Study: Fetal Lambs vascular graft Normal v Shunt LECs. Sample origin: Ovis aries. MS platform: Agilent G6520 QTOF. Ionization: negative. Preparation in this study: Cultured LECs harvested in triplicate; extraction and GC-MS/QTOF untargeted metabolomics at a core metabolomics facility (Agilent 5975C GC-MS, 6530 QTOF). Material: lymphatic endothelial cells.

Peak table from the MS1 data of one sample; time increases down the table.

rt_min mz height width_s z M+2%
0.18 252.905 1.6e3 9 - -
0.23 235.000 2.5e3 9 - -
0.23 171.135 2.5e3 10 - -
0.30 412.834 1.3e3 27 - -
0.36 202.987 1.6e3 8 - -
0.46 247.061 1.5e3 13 - -
0.48 235.002 3.0e3 11 - -
0.48 235.034 2.2e3 9 - -
0.50 192.993 2.1e3 18 - -
0.53 294.901 1.9e3 9 - -
0.55 228.934 1.9e3 79 - -
0.58 121.034 1.8e3 44 - -
0.60 410.852 1.8e3 33 - -
0.65 203.010 2.1e3 9 - -
0.70 319.230 1.8e3 60 - -
0.70 361.012 1.4e3 18 - -
0.71 192.881 2.3e3 86 - -
0.71 203.022 2.2e3 13 - -
0.71 256.899 1.7e3 55 - -
0.73 235.034 2.5e3 17 - -
0.73 182.964 1.7e3 87 - -
0.75 218.924 1.8e3 38 - -
0.76 278.944 2.0e3 34 - -
0.78 325.184 2.2e3 72 - -
0.83 438.856 1.7e3 65 - -
0.85 194.937 1.7e3 33 - -
0.85 243.968 1.5e3 44 - -
0.85 361.007 1.3e3 57 - -
0.88 235.001 2.9e3 17 - -
0.90 199.170 2.2e3 62 - -
0.90 410.854 1.8e3 17 1 -
0.91 176.983 1.5e3 26 - -
0.95 310.881 1.3e3 12 - -
1.00 193.032 1.8e3 8 - -
1.00 202.986 1.5e3 8 - -
1.03 284.267 1.5e3 38 - -
1.03 414.814 1.4e3 20 - -
1.05 247.060 1.4e3 29 - -
1.08 412.831 1.3e3 6 - -
1.13 138.942 2.1e3 74 - -
1.13 412.842 1.4e3 16 - -
1.16 171.138 2.8e3 93 - -
1.16 254.900 2.2e3 57 - -
1.18 218.924 1.4e3 46 - -
1.25 255.025 1.3e3 21 - -
1.26 436.860 1.5e3 30 - -
1.36 192.993 2.4e3 48 - -
1.40 414.818 1.5e3 29 - -
1.40 436.865 1.3e3 7 - -
1.40 121.032 1.3e3 6 - -
1.41 304.987 1.6e3 28 - -
1.45 235.009 3.7e3 9 - -
1.46 254.900 2.2e3 39 - -
1.50 194.937 1.5e3 34 - -
1.53 121.036 1.6e3 7 - -
1.55 410.852 1.8e3 42 - -
1.63 193.030 2.1e3 20 - -
1.63 291.199 1.7e3 33 - -
1.65 436.859 1.5e3 29 - -
1.66 256.899 1.6e3 55 - -
1.68 440.849 1.3e3 17 - -
1.68 265.146 1.3e3 20 - -
1.73 278.945 1.4e3 27 - -
1.73 223.026 1.4e3 11 - -
1.75 311.167 1.4e3 5 - -
1.76 193.012 1.9e3 7 - -
1.76 196.875 1.6e3 17 - -
1.78 350.306 1.4e3 5 - -
1.81 216.925 1.8e3 16 - -
1.81 121.034 1.6e3 16 - -
1.81 842.571 1.4e3 6 1 -
1.83 818.582 2.4e3 6 - -
1.83 311.170 1.6e3 9 - -
1.85 820.572 1.6e3 7 - -
1.86 235.005 3.6e3 12 - -
1.88 761.576 3.2e3 6 1 98
1.88 747.563 1.6e3 5 - -
1.90 233.046 2.2e3 13 - -
1.93 310.878 2.1e3 11 - -
1.93 147.068 1.7e3 11 - -
1.95 206.973 4.2e3 4 - -
1.95 228.933 3.6e3 12 - -
1.95 178.977 2.3e3 22 - -
1.95 136.872 1.8e3 37 - -
1.95 400.861 1.6e3 13 - -
1.95 244.905 1.4e3 11 - -
1.96 294.903 4.0e3 12 - -
1.96 228.931 3.6e3 7 - -
1.96 334.896 1.7e3 10 - -
1.96 233.082 1.6e3 10 - -
1.98 176.986 2.0e3 18 - -
1.98 134.875 1.4e3 21 - -
2.00 251.096 2.5e3 12 - -
2.00 136.936 1.4e3 12 - -
2.00 398.804 1.3e3 8 - -
2.01 214.970 2.6e3 6 - -
2.01 127.001 1.7e3 13 - -
2.01 254.961 1.5e3 6 - -
2.03 866.006 4.0e3 27 - -
2.05 353.124 1.9e3 14 - -
2.05 398.120 1.8e3 12 - -
2.05 763.565 1.6e3 16 1 -
2.06 303.098 2.9e3 11 - -
2.06 580.259 1.9e3 18 - -
2.06 450.092 1.6e3 13 - -
2.06 355.145 1.5e3 7 - -
2.06 78.959 1.3e3 15 - -
2.08 428.109 3.9e3 16 - -
2.08 339.111 2.8e3 14 - -
2.08 352.087 2.5e3 19 - -
2.08 620.193 2.4e3 19 - -
2.08 433.299 1.9e3 10 1 -
2.08 363.089 1.9e3 21 - -
2.08 309.099 1.4e3 12 - -
2.10 366.108 3.4e3 18 - -
2.10 423.110 2.7e3 12 - -
2.10 352.083 2.6e3 11 - -
2.10 500.150 1.6e3 13 - -
2.10 253.007 1.6e3 9 - -
2.10 375.070 1.4e3 9 - -
2.11 438.173 4.5e3 18 1 -
2.11 705.206 3.3e3 15 - -
2.11 241.069 3.0e3 11 - -
2.11 665.213 2.7e3 15 - -
2.13 101.024 3.0e3 36 - -
2.13 313.079 2.9e3 6 - -
2.13 818.585 1.6e3 21 - -
2.13 285.057 1.6e3 8 - -
2.15 401.130 3.8e3 12 - -
2.15 125.025 3.7e3 26 - -
2.15 143.034 3.3e3 116 - -
2.15 683.224 3.1e3 13 1 -
2.15 261.059 3.0e3 16 - -
2.15 373.051 2.3e3 16 - -
2.15 494.163 2.2e3 22 1 -
2.15 153.012 2.0e3 25 - -
2.15 478.169 2.0e3 14 - -
2.15 418.146 2.0e3 21 - -
2.15 168.043 1.6e3 28 - -
2.15 666.235 1.4e3 12 - -
2.15 314.084 1.4e3 12 - -
2.15 265.026 1.3e3 13 - -
2.15 292.069 1.3e3 10 - -
2.16 113.025 4.6e3 37 - -
2.16 283.115 3.8e3 12 - -
2.16 240.075 3.0e3 28 - -
2.16 117.019 1.7e3 18 - -
2.16 334.126 1.7e3 12 - -
2.16 85.029 1.6e3 39 - -
2.16 171.137 1.5e3 7 - -
2.16 634.227 1.5e3 14 - -
2.16 383.118 1.4e3 22 - -
2.18 165.075 3.2e3 38 - -
2.18 473.194 3.0e3 11 1 -
2.18 163.059 2.0e3 27 - -
2.18 97.030 1.7e3 20 - -
2.18 396.840 1.6e3 28 - -
2.18 398.831 1.5e3 11 - -
2.18 292.073 1.4e3 15 - -
2.20 152.044 4.4e3 23 - -
2.20 332.109 3.2e3 11 - -
2.20 324.061 2.4e3 13 - -
2.20 162.050 1.7e3 27 - -
2.20 396.102 1.3e3 10 - -
2.21 149.008 1.8e3 27 - -
2.21 729.281 1.7e3 16 - -
2.23 534.490 1.7e3 21 - -
2.23 303.094 1.5e3 9 - -
2.25 331.190 4.7e3 31 - -
2.25 301.182 2.6e3 31 - -
2.25 388.171 2.5e3 8 - -
2.25 412.341 1.5e3 23 - -
2.25 394.844 1.3e3 51 - -
2.28 330.178 3.3e3 30 - -
2.28 193.023 2.8e3 14 - -
2.28 1040.038 1.6e3 22 - -
2.28 202.988 1.4e3 17 - -
2.30 396.343 1.8e3 28 - -
2.30 314.088 1.3e3 18 - -
2.31 165.040 4.9e3 28 - -
2.31 312.151 2.5e3 7 - -
2.31 537.507 2.1e3 25 - -
2.31 364.357 2.0e3 24 - -
2.33 313.080 3.9e3 17 - -
2.33 205.159 2.5e3 22 - -
2.33 368.315 2.0e3 27 1 -
2.33 334.131 1.7e3 5 - -
2.33 148.041 1.6e3 22 - -
2.33 297.048 1.4e3 30 - -
2.33 135.044 1.3e3 19 - -
2.35 223.028 4.9e3 30 - -
2.35 445.187 4.0e3 27 1 -
2.35 350.306 3.9e3 26 1 -
2.35 352.321 3.4e3 25 1 -
2.35 215.034 2.6e3 10 - -
2.35 242.176 2.2e3 7 - -
2.36 217.012 4.1e3 12 - -
2.36 334.311 3.2e3 24 - -
2.36 211.082 1.5e3 33 - -
2.36 135.048 1.4e3 16 - -
2.38 332.123 3.1e3 15 - -
2.38 212.088 2.8e3 19 - -
2.38 312.158 2.8e3 4 - -
2.38 144.046 2.2e3 21 - -
2.38 298.146 2.1e3 8 - -
2.38 423.241 1.7e3 19 - -
2.38 324.070 1.6e3 5 - -
2.40 363.184 2.8e3 35 - -
2.40 227.071 2.7e3 29 - -
2.40 241.075 2.6e3 10 - -
2.41 473.207 3.2e3 20 - -
2.41 256.100 3.1e3 5 - -
2.41 281.107 1.4e3 13 - -
2.43 170.080 3.0e3 18 - -
2.43 207.064 2.6e3 22 - -
2.43 317.125 2.2e3 15 - -
2.43 412.840 1.7e3 19 - -
2.43 406.861 1.6e3 12 - -
2.43 332.187 1.5e3 29 - -
2.43 252.901 1.4e3 17 - -
2.45 374.171 2.2e3 9 - -
2.45 334.137 1.4e3 11 - -
2.46 324.075 1.3e3 4 - -
2.48 198.075 4.2e3 19 - -
2.48 249.016 4.2e3 19 - -
2.48 423.243 1.8e3 5 - -
2.48 242.169 1.6e3 7 - -
2.50 156.064 2.7e3 19 - -
2.50 297.140 2.6e3 17 - -
2.50 210.075 2.0e3 22 - -
2.51 244.966 3.7e3 144 - -
2.51 407.206 2.9e3 21 1 -
2.51 263.037 2.8e3 25 - -
2.51 459.197 1.7e3 24 - -
2.53 225.068 1.7e3 5 - -
2.55 211.132 2.0e3 15 - -
2.55 304.988 2.0e3 39 - -
2.55 328.123 1.7e3 7 - -
2.56 410.854 2.2e3 31 - -
2.56 199.170 2.1e3 67 - -
2.56 818.611 2.0e3 6 1 -
2.56 436.860 1.7e3 38 - -
2.56 297.242 1.5e3 25 - -
2.58 202.029 2.2e3 12 - -
2.58 196.875 1.8e3 21 - -
2.58 438.857 1.5e3 51 - -
2.60 377.085 4.6e3 6 - -
2.60 300.992 4.5e3 105 - -
2.60 187.009 4.2e3 15 - -
2.60 111.019 3.1e3 11 - -
2.60 302.989 2.7e3 110 - -
2.60 182.967 1.9e3 16 - -
2.60 1008.026 1.8e3 18 - -
2.60 379.083 1.8e3 7 - -
2.60 154.947 1.7e3 11 - -
2.60 470.885 1.6e3 19 - -
2.60 286.978 1.5e3 13 - -
2.60 399.183 1.5e3 13 - -
2.61 311.166 4.2e3 10 - -
2.61 408.860 2.0e3 48 - -
2.61 277.196 1.9e3 17 - -
2.61 188.012 1.8e3 12 - -
2.61 292.072 1.8e3 9 - -
2.61 184.962 1.4e3 18 - -
2.63 325.184 4.2e3 15 - -
2.63 291.198 3.8e3 12 1 -
2.63 397.179 3.6e3 8 1 -
2.63 218.923 3.1e3 12 - -
2.63 265.148 2.4e3 4 - -
2.63 254.899 1.9e3 52 - -
2.63 280.943 1.9e3 14 - -
2.63 227.949 1.8e3 8 - -
2.63 116.928 1.8e3 5 - -
2.63 727.992 1.7e3 23 - -
2.63 994.030 1.5e3 22 - -
2.63 189.006 1.3e3 19 - -
2.65 305.217 3.8e3 14 - -
2.65 319.228 3.3e3 7 - -
2.65 216.925 3.1e3 12 - -
2.65 201.112 3.0e3 18 - -
2.65 276.947 2.9e3 14 - -
2.65 194.877 2.9e3 21 - -
2.65 278.944 2.7e3 15 - -
2.65 280.236 2.5e3 13 - -
2.65 855.978 2.5e3 14 1 33
2.65 115.076 2.3e3 19 - -
2.65 882.996 2.3e3 16 1 -
2.65 339.199 2.1e3 14 1 -
2.65 220.922 2.1e3 11 - -
2.65 1072.055 1.9e3 4 - -
2.65 295.228 1.8e3 15 - -
2.65 171.100 1.7e3 35 - -
2.65 287.973 1.6e3 8 - -
2.65 361.012 1.5e3 36 - -
2.65 468.890 1.5e3 10 - -
2.65 406.868 1.4e3 9 - -
2.66 766.537 4.2e3 8 1 -
2.66 792.561 4.1e3 7 1 26
2.66 804.578 3.6e3 4 1 40
2.66 1031.979 3.6e3 30 1 53
2.66 778.561 3.3e3 6 - -
2.66 821.579 2.9e3 3 - -
2.66 844.592 2.7e3 6 - -
2.66 737.534 2.7e3 8 - -
2.66 192.881 2.6e3 38 - -
2.66 795.558 2.5e3 3 - -
2.66 616.469 2.3e3 7 - -
2.66 868.585 2.2e3 5 - -
2.66 830.593 2.0e3 5 - -
2.66 736.522 2.0e3 6 - -
2.66 870.590 1.9e3 3 - -
2.66 129.091 1.8e3 50 - -
2.66 724.520 1.7e3 7 - -
2.66 867.001 1.7e3 13 - -
2.66 421.227 1.4e3 7 - -
2.66 744.546 1.3e3 6 - -
2.68 772.530 4.2e3 6 - -
2.68 171.137 3.2e3 26 - -
2.68 233.154 3.1e3 4 - -
2.68 407.208 3.0e3 5 - -
2.68 423.240 2.9e3 5 - -
2.68 788.527 2.5e3 7 - -
2.68 125.032 2.3e3 8 - -
2.68 409.226 1.8e3 5 - -
2.70 264.160 3.7e3 6 - -
2.70 150.003 1.9e3 5 - -
2.70 776.555 1.8e3 7 - -
2.70 832.643 1.6e3 6 - -
2.70 742.536 1.4e3 9 - -
2.71 241.082 2.1e3 13 - -
2.71 944.937 1.4e3 7 - -
2.75 276.947 1.5e3 29 - -
2.75 359.118 1.4e3 9 - -
2.76 388.170 3.2e3 6 - -
2.76 184.060 2.3e3 27 - -
2.76 281.106 1.9e3 15 - -
2.76 473.208 1.9e3 7 - -
2.76 328.125 1.3e3 6 - -
2.78 227.069 2.4e3 28 - -
2.78 152.045 2.1e3 38 - -
2.78 339.109 1.6e3 6 - -
2.78 271.109 1.5e3 8 - -
2.80 489.276 2.1e3 9 - -
2.80 436.161 1.6e3 10 - -
2.81 134.047 2.6e3 54 - -
2.81 374.170 2.6e3 9 - -
2.81 285.119 2.5e3 7 - -
2.81 215.035 2.5e3 10 - -
2.81 839.488 2.2e3 7 - -
2.81 125.027 1.6e3 6 - -
2.81 544.963 1.4e3 15 - -
2.81 234.042 1.4e3 72 - -
2.83 332.129 3.6e3 64 - -
2.83 492.343 2.6e3 8 - -
2.83 459.195 1.4e3 7 - -
2.85 793.503 4.5e3 7 - -
2.86 771.517 4.0e3 9 - -
2.86 295.124 1.3e3 10 - -
2.88 170.079 4.2e3 59 - -
2.88 769.502 1.9e3 9 1 -
2.88 745.502 1.7e3 12 - -
2.88 342.149 1.5e3 7 - -
2.90 217.009 4.8e3 32 - -
2.90 335.226 4.8e3 8 - -
2.90 235.004 3.5e3 12 - -
2.90 351.221 3.4e3 7 - -
2.90 395.246 2.7e3 7 - -
2.90 439.268 1.7e3 9 - -
2.90 225.064 1.5e3 17 - -
2.91 207.067 4.7e3 136 - -
2.91 775.545 2.7e3 12 - -
2.91 425.255 2.5e3 8 - -
2.91 459.190 1.6e3 6 - -
2.93 337.205 4.7e3 8 1 -
2.93 464.311 3.6e3 9 - -
2.93 381.229 3.5e3 9 - -
2.93 171.136 3.0e3 14 - -
2.93 469.278 1.3e3 8 - -
2.95 367.213 3.2e3 13 1 -
2.95 263.037 2.8e3 101 - -
2.95 528.307 2.8e3 13 - -
2.95 473.204 2.1e3 6 1 -
2.95 328.135 1.8e3 6 - -
2.95 224.090 1.8e3 33 - -
2.95 391.251 1.6e3 5 - -
2.96 493.319 3.8e3 8 1 -
2.96 323.187 3.5e3 6 - -
2.96 462.297 3.1e3 12 1 -
2.96 299.140 3.0e3 9 - -
2.96 411.241 1.8e3 12 - -
2.96 441.247 1.6e3 8 - -
2.98 526.287 4.7e3 13 1 -
2.98 349.206 4.0e3 8 - -
2.98 388.186 2.7e3 11 - -
2.98 397.222 2.7e3 6 - -
2.98 339.113 1.6e3 11 - -
3.00 353.201 4.4e3 9 1 -
3.00 285.121 3.9e3 26 - -
3.00 235.010 3.5e3 10 - -
3.00 363.221 3.2e3 6 - -
